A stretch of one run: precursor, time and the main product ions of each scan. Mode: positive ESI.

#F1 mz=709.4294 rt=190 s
LARGE (over 50%): 183.1186, 211.1173, 709.4284
MEDIUM (10 to 50%): 86.0485, 120.0398, 163.0054, 184.0780, 212.1213, 241.1068, 269.1049, 309.1347, 310.1975, 343.1832, 367.2219, 368.1815, 550.3321, 578.3290, 706.3113, 707.3038, 707.4018
SMALL (up to 10%): 70.0128, 110.0299, 136.0371, 156.0426, 191.0400, 268.1482, 270.1109, 340.1841, 366.1678, 387.2162, 400.2059, 481.2701, 493.2677, 551.3342, 579.3284, 596.3364

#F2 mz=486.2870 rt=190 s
LARGE (over 50%): 86.0486, 242.1269, 243.1115
MEDIUM (10 to 50%): 70.0126, 80.9836, 83.9955, 101.0259, 110.0265, 114.0122, 120.0393, 128.1039, 131.0794, 132.0630, 136.0374, 137.0234, 152.0723, 156.0405, 163.0073, 180.0708, 182.0871, 183.1179, 187.0674, 195.0593, 197.1014, 209.1043, 211.1191, 225.0985, 227.1144, 230.1145, 244.1120, 244.1412, 260.1369, 326.1298, 483.1922, 483.2147, 484.1963

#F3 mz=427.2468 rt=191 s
LARGE (over 50%): 86.0481, 154.0884, 157.1004, 185.0972, 197.1000, 425.1693, 425.1996
MEDIUM (10 to 50%): 70.0125, 80.9844, 95.9987, 108.0370, 110.0251, 120.0398, 136.0371, 137.0225, 150.0195, 150.0562, 163.0066, 164.0387, 169.1024, 177.0271, 178.0542, 183.1203, 186.0622, 195.0595, 242.0558, 268.0789, 269.1103, 274.0902, 279.1535, 312.1116, 313.1397, 408.1363, 410.1573, 424.1677, 424.2034

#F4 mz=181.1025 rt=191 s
LARGE (over 50%): 137.0332, 152.0593
MEDIUM (10 to 50%): 109.0324, 138.0406, 139.0478, 151.0508, 181.1039
SMALL (up to 10%): 72.0301, 91.0069, 95.0139, 97.0314, 111.0507, 119.0211, 120.0390, 121.0345, 122.0212, 122.0434, 123.0154, 123.0520, 124.0317, 135.0548, 153.0671, 162.0601, 166.0760

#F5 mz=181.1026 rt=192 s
LARGE (over 50%): 137.0334
MEDIUM (10 to 50%): 138.0397, 139.0480, 151.0515, 152.0592, 181.1038
SMALL (up to 10%): 97.0303, 109.0332, 121.0357, 123.0151, 123.0518, 125.0323, 153.0649, 166.0784

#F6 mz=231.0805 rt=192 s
LARGE (over 50%): 231.0798
MEDIUM (10 to 50%): 91.0071, 121.0351, 146.0235, 157.0310, 160.0425, 161.0477, 167.0522, 173.0293, 174.0342, 174.0572, 175.0447, 186.0615, 187.0650, 188.0529, 188.0763, 189.0566, 190.0341, 195.0512, 198.0389, 201.0268, 203.0862, 214.0567, 215.0554, 216.0546, 229.0784
SMALL (up to 10%): 118.0231, 128.0224, 129.0299, 134.0220, 146.0568, 150.0420, 161.0265, 172.0433, 173.0496, 215.0898

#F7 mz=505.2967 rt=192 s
LARGE (over 50%): 152.0720, 505.2984
MEDIUM (10 to 50%): 120.0405, 147.0078, 180.0707, 183.1197, 345.1565, 406.2249, 502.1861, 502.2334, 503.1881, 503.2103
SMALL (up to 10%): 70.0120, 80.9845, 86.0479, 110.0298, 136.0383, 137.0224, 141.0304, 161.0281, 181.0732, 190.0614, 195.0587, 204.0738, 209.1012, 211.1166, 244.0757, 256.0764, 281.1342, 313.1343, 327.1434, 328.2091, 356.1097, 395.1833, 407.2287, 486.1877

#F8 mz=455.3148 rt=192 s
LARGE (over 50%): 183.1183, 211.1184
MEDIUM (10 to 50%): 70.0126, 80.9841, 86.0485, 110.0281, 116.0293, 140.1064, 164.0757, 184.1223, 195.0593, 197.1002, 212.1210, 225.0998, 245.1631, 295.1216, 342.2245, 452.2038, 453.1980, 455.3163
SMALL (up to 10%): 84.0324, 98.0516, 120.0401, 137.0214, 150.0550, 163.0070, 172.0745, 176.0410, 178.0548, 190.0558, 204.0748, 228.0746, 229.1273, 270.0926, 324.2138, 436.1294

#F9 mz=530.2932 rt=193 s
LARGE (over 50%): 155.0467, 163.0053, 177.0229, 229.1299, 528.2111
MEDIUM (10 to 50%): 70.0130, 80.9840, 86.0477, 98.0513, 110.0280, 120.0403, 127.0469, 136.0381, 137.0206, 144.9931, 151.0395, 152.0713, 156.0429, 166.0914, 173.0604, 178.0557, 191.0495, 191.0871, 195.0591, 214.0770, 220.0697, 244.0735, 245.0903, 246.0925, 248.1021, 253.1330, 271.0883, 510.1610, 514.1834, 527.2439, 527.2913

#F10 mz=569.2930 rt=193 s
LARGE (over 50%): 569.2932
MEDIUM (10 to 50%): 70.0133, 80.9840, 86.0491, 98.0522, 110.0283, 120.0395, 136.0381, 152.0715, 156.0418, 159.0577, 163.0065, 180.0704, 183.1197, 195.0582, 211.1182, 216.0966, 233.1051, 244.0726, 263.1197, 295.1494, 313.1627, 360.1821, 392.2056, 566.2491, 567.2406
SMALL (up to 10%): 95.9983, 126.0161, 137.0222, 187.0722, 253.1337, 259.0868, 281.1330, 314.1688, 336.1188, 339.1190

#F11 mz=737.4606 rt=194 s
LARGE (over 50%): 98.0508, 211.1544, 737.4598
MEDIUM (10 to 50%): 181.1400, 239.1520, 245.0897, 338.2291, 395.2547, 578.3654, 606.3604
SMALL (up to 10%): 86.0491, 99.0541, 120.0403, 163.0061, 184.0786, 193.1410, 211.1195, 212.1567, 237.1368, 240.1552, 244.1072, 269.1030, 310.2343, 339.2316, 343.1847, 351.1543, 368.1779, 379.1484, 396.2556, 579.3680, 607.3618, 734.2364, 734.3768, 735.2778, 735.3427, 735.4449

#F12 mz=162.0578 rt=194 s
LARGE (over 50%): 162.0585
MEDIUM (10 to 50%): 117.0156, 119.0209, 120.0403, 133.0366, 134.0220, 144.0434, 160.0507
SMALL (up to 10%): 90.9917, 91.0084, 92.9852, 93.0083, 93.0233, 94.9664, 104.0070, 106.0217, 107.0059, 107.0298, 110.9874, 115.0108, 116.0080, 118.0275, 120.0064, 121.0440, 122.0183, 122.0449, 131.0277, 132.0238, 132.0423, 133.0166, 134.0584, 135.0238, 135.0571, 146.0274, 146.0553, 147.0298

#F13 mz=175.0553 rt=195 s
LARGE (over 50%): 132.0304, 145.0405, 146.0484, 175.0551
MEDIUM (10 to 50%): 79.0018, 80.0017, 80.9840, 91.0073, 103.0086, 106.0219, 107.0161, 108.0019, 118.0222, 119.0197, 120.0423, 126.0051, 126.9851, 128.0229, 130.0269, 131.0254, 133.0151, 134.0218, 144.0344, 146.0243, 147.0309, 147.0562, 148.0392, 149.0421, 156.0321, 157.0433, 158.0639, 159.0324, 160.0421, 161.0140
SMALL (up to 10%): 95.0077, 125.0082

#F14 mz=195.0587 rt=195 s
LARGE (over 50%): 138.0287
MEDIUM (10 to 50%): 110.0285, 123.0024, 195.0591
SMALL (up to 10%): 83.0114, 139.0316

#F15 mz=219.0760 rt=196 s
LARGE (over 50%): 129.0310, 137.0333, 160.0420, 161.0278, 174.0574, 176.0412, 202.0571, 219.0780
MEDIUM (10 to 50%): 80.9842, 105.0260, 115.0102, 123.0020, 130.0379, 131.0321, 132.0371, 143.0163, 144.0174, 144.0433, 146.0241, 147.0427, 148.0384, 158.0388, 159.0507, 162.0256, 162.0549, 163.0361, 172.0443, 173.0527, 175.0440, 176.0775, 177.0556, 190.0570, 192.0738, 201.0715, 203.0368, 204.0505

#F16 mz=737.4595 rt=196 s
LARGE (over 50%): 98.0512, 211.1546, 737.4584
MEDIUM (10 to 50%): 86.0480, 110.0264, 120.0390, 163.0069, 211.1158, 237.1374, 239.1516, 245.0921, 329.1592, 338.2296, 339.2312, 395.2536, 578.3668, 606.3596, 607.3677, 734.2927, 734.3729, 735.2813, 735.3488, 735.4520
SMALL (up to 10%): 150.0578, 177.0242, 195.0608, 197.1361, 212.1611, 240.1578, 244.1101, 269.1030, 274.1176, 310.2318, 311.1496, 324.2144, 379.1499

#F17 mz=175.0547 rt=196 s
LARGE (over 50%): 132.0300, 145.0403, 175.0555
MEDIUM (10 to 50%): 79.0042, 107.0183, 118.0232, 130.0255, 131.0215, 133.0138, 133.0347, 134.0210, 146.0239, 146.0482, 147.0562, 148.0397, 158.0269, 160.0414
SMALL (up to 10%): 80.9844, 91.0073, 93.0230, 95.0116, 104.9911, 106.0207, 108.0244, 117.0170, 120.0383, 125.0304, 128.0233, 129.0267, 144.0435, 147.0291, 156.0389, 157.0405, 158.0620, 159.0316, 161.0493

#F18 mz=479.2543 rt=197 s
LARGE (over 50%): 110.0283
MEDIUM (10 to 50%): 120.0405, 156.0418, 157.0635, 182.0880, 192.0723, 195.0589, 225.1338, 227.0897, 476.2006, 477.1990, 479.2516
SMALL (up to 10%): 80.9839, 111.0308, 130.0256, 137.0220, 140.1058, 150.0562, 154.0497, 159.0580, 163.0048, 175.0514, 177.0231, 190.0594, 216.0758, 230.0580, 230.0919, 231.0883, 232.0726, 242.1253, 284.1119, 390.2038, 460.1721, 462.1515, 463.1828, 477.2968

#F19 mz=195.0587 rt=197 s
LARGE (over 50%): 138.0285
MEDIUM (10 to 50%): 110.0283, 123.0019, 195.0587
SMALL (up to 10%): 83.0108, 108.9964, 139.0314

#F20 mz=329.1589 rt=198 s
LARGE (over 50%): 329.1607
MEDIUM (10 to 50%): 80.9844, 95.0027, 95.9987, 120.0417, 123.0042, 137.0229, 147.0084, 151.0387, 160.0440, 161.0258, 164.0737, 167.0844, 175.0441, 176.0418, 188.0418, 195.0542, 202.0585, 213.0642, 215.0807, 237.1034, 251.0829, 253.0961, 265.1038, 267.1181, 268.0758, 268.1222, 269.0711, 281.1099, 282.0919, 284.1107, 293.1372, 312.1115, 312.1446, 327.1263, 327.1575

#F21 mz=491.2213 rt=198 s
LARGE (over 50%): 147.0082, 293.1360, 329.1598
MEDIUM (10 to 50%): 213.0644, 219.1234, 221.1043, 294.1394, 311.1476, 312.1512, 330.1635, 331.1747, 489.2072
SMALL (up to 10%): 86.0481, 95.9996, 120.0398, 145.0642, 148.0126, 152.0717, 161.0274, 173.0278, 187.0458, 195.0582, 199.0456, 201.0646, 211.0485, 214.0669, 233.1413, 251.0847, 251.1213, 253.0983, 265.1387, 275.1220, 313.1581, 488.1815, 488.2295, 489.3000

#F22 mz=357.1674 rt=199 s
LARGE (over 50%): 95.9987, 120.0401, 146.0237, 357.1687
MEDIUM (10 to 50%): 86.0483, 103.0101, 166.0538, 192.0366, 197.0987, 207.0837, 355.1216, 355.1542, 355.1875
SMALL (up to 10%): 80.9830, 83.9946, 128.0086, 129.0277, 131.0115, 137.0215, 147.0271, 151.0416, 162.0582, 163.0071, 164.0384, 165.0345, 174.0579, 175.0440, 190.0573, 220.0715, 244.0737, 256.1104, 295.0893, 296.1084, 312.1034, 340.1037, 340.1404

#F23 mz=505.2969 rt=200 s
LARGE (over 50%): 505.2979
MEDIUM (10 to 50%): 86.0487, 152.0716, 158.0833, 180.0709, 217.0724, 233.1419, 235.1192, 253.1695, 406.2238, 502.2205, 503.1952
SMALL (up to 10%): 70.0131, 80.9836, 95.9986, 98.0509, 110.0265, 120.0411, 136.0357, 141.0299, 149.0729, 153.0755, 163.0055, 190.0557, 195.0587, 209.1012, 229.0644, 236.1214, 245.0697, 262.0941, 263.1184, 329.1591, 360.2145, 366.2644, 411.2884, 503.3108

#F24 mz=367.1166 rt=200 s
LARGE (over 50%): 163.0059
MEDIUM (10 to 50%): 135.0054, 144.9916, 164.0098, 188.0412
SMALL (up to 10%): 116.9920, 146.0245, 159.0562, 191.0423, 365.1386, 365.1787

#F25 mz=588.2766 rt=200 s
LARGE (over 50%): 183.1187, 211.1176, 228.1462, 585.2638, 586.2176, 586.2772
MEDIUM (10 to 50%): 70.0121, 80.9842, 86.0489, 105.9845, 110.0282, 120.0405, 123.9984, 136.0381, 150.0550, 163.0059, 166.0586, 184.0761, 195.0580, 207.0495, 217.0729, 217.1072, 229.1498, 233.1442, 239.1560, 243.1156, 245.1057, 247.1222, 250.0469, 268.0627, 286.0728, 306.1316, 312.1079, 358.1988, 585.3779, 586.3741

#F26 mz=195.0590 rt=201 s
LARGE (over 50%): 138.0288
MEDIUM (10 to 50%): 110.0287, 123.0027, 195.0594
SMALL (up to 10%): 83.0115, 139.0321

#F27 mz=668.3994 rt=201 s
LARGE (over 50%): 86.0484, 312.1043, 397.1991, 425.1949
MEDIUM (10 to 50%): 199.1518, 227.1519, 284.1040, 398.2014, 426.1986, 538.2827, 539.2853, 666.2425, 666.3095
SMALL (up to 10%): 70.0122, 87.0509, 110.0278, 120.0397, 136.0372, 156.0441, 157.1000, 163.0061, 177.0232, 195.0562, 213.0634, 227.0855, 241.0592, 245.1669, 311.1248, 313.1066, 331.1563, 380.1697, 427.1956, 510.2849, 665.2565, 665.2951, 665.3405

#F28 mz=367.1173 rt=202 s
LARGE (over 50%): 163.0056
MEDIUM (10 to 50%): 135.0064, 144.9926, 146.0239, 188.0418, 365.1423, 367.1223
SMALL (up to 10%): 80.9852, 116.9911, 120.0402, 134.0226, 134.0578, 136.0385, 144.0456, 150.0550, 159.0565, 160.0433, 162.0604, 164.0100, 164.0369, 176.0374, 178.0943, 186.0624, 190.0557, 202.0602, 209.1002, 232.1091, 256.0774, 280.1122, 282.1006, 294.0964, 306.1270, 324.1485, 350.1358, 351.1227, 365.2062

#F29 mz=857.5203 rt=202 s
LARGE (over 50%): 857.5215
MEDIUM (10 to 50%): 855.4623
SMALL (up to 10%): 72.0288, 80.9835, 86.0490, 110.0268, 120.0407, 156.0415, 163.0058, 211.1185, 214.0913, 227.0791, 244.1080, 245.1051, 247.0970, 285.1640, 290.1322, 318.1291, 319.1241, 381.2423, 409.2403, 440.1742, 452.2414, 502.2509, 514.2595, 561.3351, 613.3340, 698.4188, 726.4276, 727.4265, 744.4318, 854.3129, 854.4039, 854.4412, 855.3095, 855.3972

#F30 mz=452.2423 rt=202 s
LARGE (over 50%): 110.0284
MEDIUM (10 to 50%): 86.0486, 197.1001, 227.0899, 450.1862, 452.2389
SMALL (up to 10%): 80.9852, 111.0308, 120.0397, 137.0228, 138.0241, 150.0570, 156.0424, 159.0591, 163.0064, 183.1188, 195.0591, 198.1196, 209.0752, 211.1191, 222.0834, 271.1239, 363.1932, 449.2112, 450.2193

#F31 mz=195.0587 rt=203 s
LARGE (over 50%): 138.0288
MEDIUM (10 to 50%): 110.0284, 123.0020, 195.0593
SMALL (up to 10%): 83.0115, 108.9966, 139.0311

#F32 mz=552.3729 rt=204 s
LARGE (over 50%): 211.1180, 229.1302
MEDIUM (10 to 50%): 86.0481, 110.0283, 183.1193, 230.1333, 324.2132, 552.3737
SMALL (up to 10%): 70.0128, 150.0558, 154.0875, 182.0858, 184.1237, 195.0578, 212.1205, 227.0892, 297.1427, 306.2036, 325.2164, 342.2243, 421.2722, 439.2840, 513.2078, 549.2197, 549.2553, 549.2880, 550.2424, 550.2932

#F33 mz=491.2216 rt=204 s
LARGE (over 50%): 329.1599
MEDIUM (10 to 50%): 147.0080, 267.1173, 293.1361, 311.1470, 330.1631
SMALL (up to 10%): 86.0478, 105.0262, 137.0233, 145.0662, 148.0113, 161.0262, 187.0468, 199.0483, 213.0634, 219.1234, 245.1055, 249.1051, 251.0840, 251.1207, 269.1322, 275.1220, 294.1375, 312.1510, 331.1657, 488.1847, 488.2293, 489.2041, 489.2440

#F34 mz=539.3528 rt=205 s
LARGE (over 50%): 86.0480
MEDIUM (10 to 50%): 199.1535, 268.1445, 296.1428, 381.2387, 409.2366, 410.2398, 537.2303
SMALL (up to 10%): 80.9840, 87.0520, 110.0268, 120.0397, 131.0790, 136.0382, 155.0469, 158.0826, 183.0479, 186.0833, 195.0580, 197.1027, 211.1189, 216.0738, 227.1527, 245.1054, 249.1358, 269.1475, 297.1452, 382.2414, 411.2422, 536.2355, 536.3047, 537.1912

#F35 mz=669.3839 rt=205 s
LARGE (over 50%): 86.0482, 312.1031, 397.1978, 425.1944
MEDIUM (10 to 50%): 199.1530, 245.1636, 284.1073, 398.2015, 426.1991, 538.2833
SMALL (up to 10%): 87.0512, 157.0998, 163.0063, 185.0985, 213.0624, 227.1502, 229.1306, 241.0607, 246.1674, 313.1063, 380.1706, 399.2029, 427.2018, 510.2891, 539.2866, 666.2925, 666.3695, 667.2744, 667.3317

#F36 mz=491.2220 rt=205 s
LARGE (over 50%): 329.1597
MEDIUM (10 to 50%): 86.0479, 120.0404, 147.0086, 158.0833, 195.0592, 207.0858, 219.1238, 293.1364, 311.1475, 330.1629, 488.1914, 489.2021
SMALL (up to 10%): 80.9838, 110.0270, 136.0378, 137.0228, 145.0625, 149.0208, 156.0434, 161.0261, 172.0756, 179.0876, 220.1270, 221.1035, 234.0856, 245.1068, 249.1048, 251.0872, 260.1083, 267.1186, 275.1202, 312.1545, 331.1614, 378.2259, 488.2504

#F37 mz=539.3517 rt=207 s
LARGE (over 50%): 86.0482
MEDIUM (10 to 50%): 199.1535, 268.1463, 296.1422, 381.2395, 409.2359, 536.3259, 537.2527, 537.3267
SMALL (up to 10%): 70.0141, 80.9839, 87.0522, 110.0288, 120.0401, 131.0789, 136.0383, 137.0241, 140.1065, 155.0473, 159.0593, 163.0060, 170.1205, 183.0458, 183.1190, 195.0578, 197.0996, 227.1501, 297.1447, 349.1964, 363.2126, 364.2174, 382.2390, 410.2384, 520.1898, 536.2286, 537.1902

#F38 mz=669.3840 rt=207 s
LARGE (over 50%): 86.0483, 312.1023, 397.1982, 425.1942
MEDIUM (10 to 50%): 120.0396, 157.0995, 199.1540, 241.0595, 245.1635, 247.1208, 284.1069, 398.2014, 426.1972, 538.2827, 666.2891, 667.2839, 667.3235
SMALL (up to 10%): 87.0516, 110.0273, 132.0626, 136.0380, 163.0060, 195.0565, 197.1007, 211.1214, 227.1485, 228.1505, 263.1203, 313.1016, 316.1334, 319.1478, 334.1273, 409.2352, 427.2018, 510.2887, 539.2875

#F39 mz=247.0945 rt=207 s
LARGE (over 50%): 229.0727, 230.0798, 245.1049
MEDIUM (10 to 50%): 80.9847, 121.0320, 123.0037, 135.0524, 148.0410, 156.0451, 158.0599, 159.0539, 160.0425, 162.0576, 172.0439, 174.0553, 175.0527, 176.0401, 187.0581, 188.0475, 188.0753, 201.0742, 202.0606, 202.0936, 203.0892, 204.0544, 213.0770, 215.0565, 218.0913, 228.0790, 231.0787
SMALL (up to 10%): 133.0267, 146.0245, 161.0322, 189.0774, 203.0455, 245.0592

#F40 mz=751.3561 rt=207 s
LARGE (over 50%): 751.3600
SMALL (up to 10%): 70.0127, 86.0476, 110.0285, 120.0393, 163.0071, 183.1180, 184.0768, 188.0389, 211.1178, 211.1542, 227.0882, 229.1307, 233.1006, 239.1193, 239.1526, 243.1042, 244.0744, 245.1003, 247.0949, 253.1310, 310.1896, 316.1710, 328.1512, 329.1614, 355.1364, 384.1395, 395.2147, 409.2360, 622.3190, 734.2897, 748.3527, 748.4069, 749.3196, 749.3508, 749.4360

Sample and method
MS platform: impact HD
Material: ground coffee culture extract
Time: day 4
Run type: medium control
Extract: 50% methanol in water
Data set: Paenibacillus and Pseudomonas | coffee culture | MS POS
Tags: Coffee, Microbial culture
